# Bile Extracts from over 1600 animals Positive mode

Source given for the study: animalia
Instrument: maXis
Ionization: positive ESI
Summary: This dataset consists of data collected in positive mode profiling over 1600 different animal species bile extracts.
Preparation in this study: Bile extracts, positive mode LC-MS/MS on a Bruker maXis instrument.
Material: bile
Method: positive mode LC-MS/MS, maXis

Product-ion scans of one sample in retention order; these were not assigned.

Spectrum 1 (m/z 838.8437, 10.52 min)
135.0049 4
146.9883 4
158.9694 16
200.9544 7
226.9516 100
294.9309 6
362.9272 21
363.9200 4
430.9250 8
498.8964 4
835.4911 4
836.5015 4
836.6505 5
836.6938 6

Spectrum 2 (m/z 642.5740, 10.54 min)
135.0021 6
142.1660 4
149.0491 4
158.9660 8
162.0548 6
200.9478 10
216.9274 8
221.1464 4
226.9506 8
260.2321 4
640.5044 5
642.5787 100

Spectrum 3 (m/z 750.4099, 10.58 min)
175.0367 5
226.9508 9
617.5206 9
680.5931 56
681.5935 38
682.5811 7
695.3146 5
695.3708 5
709.3784 100
710.2442 5
710.3837 59
711.3784 54
712.3898 18
713.3756 5

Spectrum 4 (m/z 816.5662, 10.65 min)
158.9703 3
164.0130 4
226.9573 12
268.9544 4
270.9783 5
404.9139 4
671.4724 3
680.4813 10
680.5952 100
681.4542 7
681.4885 5
681.5928 49
682.5930 11
747.5677 3

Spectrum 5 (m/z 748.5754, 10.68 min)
158.9647 5
200.9520 11
226.9499 12
270.9700 9
616.5704 5
680.4860 6
680.5969 100
681.5957 35
682.5869 12
709.2560 8
709.3802 27
710.3632 11
711.3786 8
745.5457 6

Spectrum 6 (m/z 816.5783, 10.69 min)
120.9557 8
120.9753 13
158.9617 14
164.0096 15
184.0796 11
200.9582 15
226.9450 13
270.9823 25
672.5104 8
680.3432 8
680.4332 10
680.5931 100
681.5962 70
682.6003 22

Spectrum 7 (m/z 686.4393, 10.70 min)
158.9663 26
176.0524 15
216.9234 12
226.9470 32
277.0490 10
283.0541 9
322.9558 11
616.5732 10
617.5133 23
618.4366 12
618.4980 15
619.5170 12
682.5992 18
686.4336 100

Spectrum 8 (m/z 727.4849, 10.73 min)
135.0060 2
191.0681 2
226.9531 6
243.9426 2
244.9805 2
657.5580 2
674.3441 2
685.4338 10
686.4265 5
687.4272 2
725.2708 2
725.4780 4
725.6804 2
727.4783 100

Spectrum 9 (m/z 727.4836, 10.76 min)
158.9641 3
216.9194 1
218.9200 1
226.9469 2
663.5053 1
674.3447 1
685.4343 9
686.4373 9
687.4363 2
725.3868 1
725.4595 2
725.5621 2
725.6796 2
727.4815 100

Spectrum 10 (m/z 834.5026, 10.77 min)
158.9722 19
167.9784 7
185.9921 8
226.9001 7
226.9527 100
294.9334 7
300.2801 6
362.9272 34
373.2035 8
430.9096 15
487.2144 7
831.6502 7
832.7114 7
834.4935 30

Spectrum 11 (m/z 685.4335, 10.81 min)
167.0533 6
175.9785 6
243.9456 7
347.0054 9
616.5706 6
619.3894 11
619.4669 19
619.5300 79
620.4579 9
620.5323 23
682.5900 16
683.6266 6
685.4357 100

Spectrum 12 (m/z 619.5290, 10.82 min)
226.9557 40
236.2352 43
264.2655 45
280.9911 26
351.9439 31
362.3315 26
393.9509 35
399.0380 26
415.1008 27
475.9998 26
477.9857 77
539.9976 100
558.0103 54
619.5270 58
